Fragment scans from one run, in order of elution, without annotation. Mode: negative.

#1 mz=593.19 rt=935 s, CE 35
(178.93, 3)
(221.18, 3)
(251.06, 38)
(280.91, 4)
(323.09, 3)
(341.04, 49)
(383.44, 2)
(425.03, 14)
(431.29, 2)
(442.93, 7)
(503.13, 100)
(546.85, 2)

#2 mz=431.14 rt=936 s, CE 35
(161.07, 6)
(179.04, 3)
(341.15, 100)

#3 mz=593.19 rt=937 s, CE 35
(178.96, 9)
(221.05, 4)
(251.10, 46)
(280.99, 4)
(305.20, 2)
(323.22, 4)
(341.03, 37)
(383.10, 4)
(413.35, 2)
(424.88, 11)
(442.97, 4)
(501.74, 2)
(502.58, 5)
(503.20, 100)

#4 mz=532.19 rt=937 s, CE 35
(190.06, 100)
(467.35, 1)

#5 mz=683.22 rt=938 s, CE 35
(341.16, 100)
(342.23, 41)
(521.24, 1)
(586.50, 1)
(653.79, 1)

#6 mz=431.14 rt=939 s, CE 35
(161.05, 6)
(178.94, 3)
(341.12, 100)

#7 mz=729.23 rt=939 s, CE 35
(388.30, 16)
(447.15, 29)
(447.81, 32)
(537.11, 12)
(594.46, 100)
(612.85, 47)
(683.65, 27)
(684.75, 34)

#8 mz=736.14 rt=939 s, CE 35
(273.96, 2)
(334.21, 3)
(376.14, 3)
(394.09, 10)
(395.02, 2)
(412.17, 3)
(454.12, 100)
(508.21, 1)
(514.18, 3)
(556.20, 20)
(574.08, 50)
(616.24, 3)
(658.20, 1)
(676.18, 31)

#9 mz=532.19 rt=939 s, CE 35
(190.08, 100)
(341.38, 2)

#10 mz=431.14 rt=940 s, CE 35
(161.03, 6)
(162.00, 2)
(163.09, 3)
(179.05, 1)
(341.17, 39)
(342.18, 85)
(343.13, 100)

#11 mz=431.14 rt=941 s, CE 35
(160.96, 5)
(179.03, 2)
(341.23, 100)

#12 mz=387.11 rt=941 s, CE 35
(160.96, 3)
(341.14, 100)

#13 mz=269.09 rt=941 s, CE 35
(88.90, 46)
(112.99, 2)
(118.95, 3)
(143.02, 3)
(161.02, 8)
(178.94, 100)

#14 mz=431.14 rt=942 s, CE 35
(161.04, 3)
(178.95, 1)
(341.15, 100)
(342.13, 16)

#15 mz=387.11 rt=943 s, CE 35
(160.94, 2)
(341.14, 100)

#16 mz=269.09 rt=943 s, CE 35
(88.86, 46)
(112.97, 1)
(118.94, 3)
(142.98, 3)
(161.00, 5)
(179.00, 100)

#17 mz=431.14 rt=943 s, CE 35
(161.05, 3)
(179.01, 1)
(341.15, 100)
(342.21, 2)

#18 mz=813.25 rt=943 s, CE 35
(389.80, 28)
(440.19, 33)
(469.92, 66)
(471.02, 42)
(513.07, 25)
(693.35, 40)
(715.57, 22)
(723.36, 100)
(737.23, 92)
(780.89, 38)

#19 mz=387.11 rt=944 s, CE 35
(161.02, 3)
(341.12, 100)

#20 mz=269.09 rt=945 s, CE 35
(88.88, 43)
(100.96, 1)
(113.00, 2)
(118.98, 2)
(130.86, 1)
(143.00, 4)
(148.99, 1)
(161.01, 5)
(178.94, 100)

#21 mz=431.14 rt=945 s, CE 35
(160.98, 4)
(179.02, 1)
(341.16, 100)
(342.11, 4)

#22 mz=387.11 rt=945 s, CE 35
(161.06, 1)
(341.35, 12)
(342.13, 100)

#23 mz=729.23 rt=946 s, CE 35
(341.31, 19)
(385.58, 96)
(386.41, 100)
(387.32, 28)
(445.11, 6)
(446.09, 10)
(557.11, 7)
(708.36, 36)
(709.30, 42)

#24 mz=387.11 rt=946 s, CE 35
(341.32, 11)
(342.13, 100)

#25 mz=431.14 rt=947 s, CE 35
(160.97, 6)
(161.97, 2)
(163.07, 2)
(179.11, 4)
(341.19, 41)
(342.16, 81)
(343.14, 100)

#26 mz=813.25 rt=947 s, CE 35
(715.49, 100)
(758.86, 38)

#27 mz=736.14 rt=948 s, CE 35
(274.04, 2)
(334.07, 2)
(394.07, 7)
(395.03, 3)
(412.21, 2)
(454.09, 100)
(466.18, 2)
(484.07, 2)
(514.25, 3)
(538.10, 1)
(556.20, 21)
(574.20, 38)
(616.13, 3)
(676.23, 28)

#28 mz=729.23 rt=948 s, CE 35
(341.12, 22)
(385.19, 64)
(386.36, 100)
(387.09, 31)
(446.81, 11)
(471.46, 44)
(567.20, 12)
(608.29, 11)
(638.74, 28)
(669.41, 8)
(683.30, 11)
(687.90, 20)
(708.35, 47)
(709.58, 10)

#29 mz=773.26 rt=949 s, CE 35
(514.85, 38)
(628.24, 100)
(643.20, 44)
(665.24, 68)
(754.34, 20)

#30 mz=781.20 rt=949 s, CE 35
(333.48, 54)
(439.40, 42)
(597.78, 100)
(731.65, 31)

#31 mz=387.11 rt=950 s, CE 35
(341.18, 12)
(342.21, 100)

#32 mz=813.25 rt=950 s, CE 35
(341.08, 100)
(470.10, 24)
(471.30, 25)
(503.16, 52)
(601.35, 33)
(683.04, 49)
(714.99, 35)
(732.93, 25)
(737.61, 39)
(796.46, 25)

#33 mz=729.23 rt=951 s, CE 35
(384.95, 43)
(386.28, 97)
(387.18, 100)
(429.23, 10)
(446.30, 14)
(471.19, 14)
(548.30, 10)
(566.19, 9)
(608.87, 16)
(667.37, 7)
(668.39, 30)
(708.54, 65)
(709.38, 17)
(710.41, 8)

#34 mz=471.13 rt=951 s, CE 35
(161.00, 10)
(178.98, 7)
(280.94, 1)
(341.13, 100)
(387.11, 4)
(425.05, 13)

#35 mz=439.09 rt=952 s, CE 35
(160.91, 13)
(179.08, 5)
(221.00, 6)
(259.03, 88)
(277.14, 45)
(341.15, 100)
(349.22, 13)
(365.15, 5)
(379.18, 9)
(393.07, 20)
(394.26, 4)
(395.16, 8)
(403.20, 6)
(421.10, 63)

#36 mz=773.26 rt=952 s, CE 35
(629.34, 31)
(713.28, 58)
(737.61, 27)
(755.43, 100)

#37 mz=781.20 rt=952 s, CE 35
(439.14, 21)
(554.44, 100)
(630.53, 35)
(696.63, 56)

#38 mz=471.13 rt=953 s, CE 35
(160.99, 9)
(178.97, 7)
(341.14, 100)
(387.01, 6)
(425.04, 19)

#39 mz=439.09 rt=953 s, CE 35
(185.56, 6)
(212.99, 6)
(220.96, 12)
(231.15, 5)
(259.07, 60)
(277.06, 32)
(341.29, 100)
(379.11, 12)
(392.12, 20)
(393.27, 10)
(400.87, 6)
(403.16, 5)
(403.87, 11)
(421.22, 24)

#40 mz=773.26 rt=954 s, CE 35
(431.02, 60)
(729.46, 100)
(737.29, 85)

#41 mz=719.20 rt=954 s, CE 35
(215.07, 9)
(315.68, 9)
(341.40, 6)
(376.19, 6)
(377.19, 100)
(392.95, 6)
(436.15, 8)
(527.08, 16)
(556.18, 7)
(598.34, 7)
(629.20, 6)
(658.39, 5)
(671.27, 15)
(673.14, 7)

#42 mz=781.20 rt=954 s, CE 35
(439.05, 100)
(547.50, 66)
(707.37, 26)

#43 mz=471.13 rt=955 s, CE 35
(161.03, 7)
(178.95, 5)
(221.09, 1)
(341.14, 100)
(387.04, 4)
(425.06, 13)

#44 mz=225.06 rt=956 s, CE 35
(178.95, 100)

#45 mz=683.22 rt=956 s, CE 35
(341.15, 100)

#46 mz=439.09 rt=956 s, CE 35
(161.07, 32)
(179.08, 17)
(220.81, 8)
(259.12, 89)
(262.88, 6)
(277.12, 61)
(312.30, 5)
(341.20, 61)
(379.28, 5)
(385.44, 5)
(391.99, 5)
(393.17, 19)
(403.40, 6)
(421.20, 100)

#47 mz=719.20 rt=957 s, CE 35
(212.83, 3)
(275.10, 7)
(285.89, 6)
(341.16, 3)
(376.25, 6)
(377.09, 100)
(496.04, 6)
(527.51, 5)
(538.16, 3)
(556.19, 2)
(574.26, 17)
(580.37, 4)
(598.44, 5)
(701.17, 4)

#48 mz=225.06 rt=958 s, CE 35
(178.93, 100)

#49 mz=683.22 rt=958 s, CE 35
(341.11, 100)

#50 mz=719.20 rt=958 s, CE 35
(214.13, 7)
(341.19, 3)
(376.27, 3)
(377.25, 100)
(419.39, 4)
(436.77, 6)
(495.97, 3)
(599.44, 4)
(627.97, 10)
(629.38, 9)
(658.26, 13)
(672.70, 4)
(708.50, 5)

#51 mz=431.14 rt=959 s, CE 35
(161.04, 8)
(162.04, 4)
(162.98, 2)
(179.06, 2)
(180.02, 1)
(341.17, 42)
(342.14, 89)
(343.23, 100)
(387.13, 1)

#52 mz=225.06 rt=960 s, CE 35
(165.02, 2)
(179.00, 100)

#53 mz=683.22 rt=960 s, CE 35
(341.15, 100)

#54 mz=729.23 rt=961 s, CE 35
(302.11, 59)
(385.21, 23)
(385.85, 41)
(447.24, 100)
(554.01, 37)
(567.36, 25)
(683.74, 55)

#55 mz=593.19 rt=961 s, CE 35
(178.88, 4)
(221.02, 3)
(251.14, 40)
(262.81, 2)
(323.15, 5)
(340.95, 53)
(383.25, 4)
(421.33, 2)
(423.75, 1)
(424.94, 10)
(443.05, 5)
(503.15, 100)

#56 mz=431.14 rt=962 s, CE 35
(161.04, 5)
(179.05, 2)
(341.14, 100)

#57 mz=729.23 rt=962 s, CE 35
(385.26, 100)
(386.42, 19)
(471.36, 42)
(545.11, 39)
(618.27, 37)

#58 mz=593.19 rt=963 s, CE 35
(179.00, 5)
(221.04, 1)
(251.15, 32)
(280.85, 4)
(323.07, 4)
(341.09, 33)
(383.06, 2)
(424.79, 7)
(425.55, 1)
(442.70, 6)
(443.40, 1)
(485.23, 2)
(503.08, 100)
(575.37, 1)

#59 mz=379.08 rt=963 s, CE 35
(161.03, 4)
(178.97, 4)
(214.93, 2)
(216.01, 2)
(217.09, 9)
(341.15, 100)
(342.17, 24)
(343.20, 7)

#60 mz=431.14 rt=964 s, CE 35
(161.03, 5)
(178.95, 2)
(341.14, 100)

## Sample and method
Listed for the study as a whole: food metagenome, blank sample
Mass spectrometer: LTQ-FT (Thermo Fisher Scientific)
Sample: food: Lactic acid bacteria beverages; organism: food metagenome
Dataset: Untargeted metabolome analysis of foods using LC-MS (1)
